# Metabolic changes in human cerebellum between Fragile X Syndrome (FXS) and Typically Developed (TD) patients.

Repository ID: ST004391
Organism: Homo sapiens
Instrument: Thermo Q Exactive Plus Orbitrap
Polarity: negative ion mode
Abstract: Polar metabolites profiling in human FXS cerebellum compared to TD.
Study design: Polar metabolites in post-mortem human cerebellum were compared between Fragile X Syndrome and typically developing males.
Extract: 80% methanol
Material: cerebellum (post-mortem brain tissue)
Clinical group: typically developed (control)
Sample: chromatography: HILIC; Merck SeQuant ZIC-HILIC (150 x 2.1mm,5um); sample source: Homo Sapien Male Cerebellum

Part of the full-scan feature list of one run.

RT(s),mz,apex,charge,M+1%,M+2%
340,893.784,3.5e4,-,-,-
340,229.959,2.8e4,-,-,-
340,339.123,2.6e4,-,-,-
342,178.071,4.9e4,-,-,-
342,100.039,3.3e4,-,-,-
342,329.048,2.9e4,-,-,-
342,100.003,2.2e4,-,-,-
342,172.142,2.0e4,-,-,-
342,320.062,2.0e4,-,-,-
343,775.848,1.1e5,1,21,-
343,99.924,1.0e5,-,-,-
343,131.035,7.5e4,-,-,-
343,116.923,2.9e4,-,-,-
343,136.996,2.8e4,-,-,-
343,191.019,2.5e4,-,-,-
344,100.932,1.3e5,-,-,-
344,91.029,1.3e5,-,-,-
344,150.066,9.1e4,-,-,-
344,126.904,7.8e4,-,-,-
344,125.034,4.7e4,-,-,-
344,210.078,2.8e4,-,-,-
344,201.077,2.7e4,-,-,-
344,152.045,2.6e4,-,-,-
344,94.029,2.4e4,-,-,-
344,132.922,2.4e4,-,-,-
346,158.892,6.3e4,-,-,-
346,247.969,6.1e4,-,-,-
346,203.979,4.4e4,-,-,-
346,221.974,4.0e4,-,-,-
346,245.078,2.8e4,-,-,-
346,150.001,2.1e4,-,-,-
347,225.064,5.5e4,1,14,-
347,233.021,5.4e4,-,-,-
347,192.911,4.5e4,-,-,-
347,265.964,3.0e4,-,-,-
347,277.013,2.9e4,-,-,-
349,107.036,1.5e5,-,-,-
349,161.893,7.9e4,-,-,-
349,116.923,3.2e4,-,-,-
350,187.072,7.9e4,-,-,-
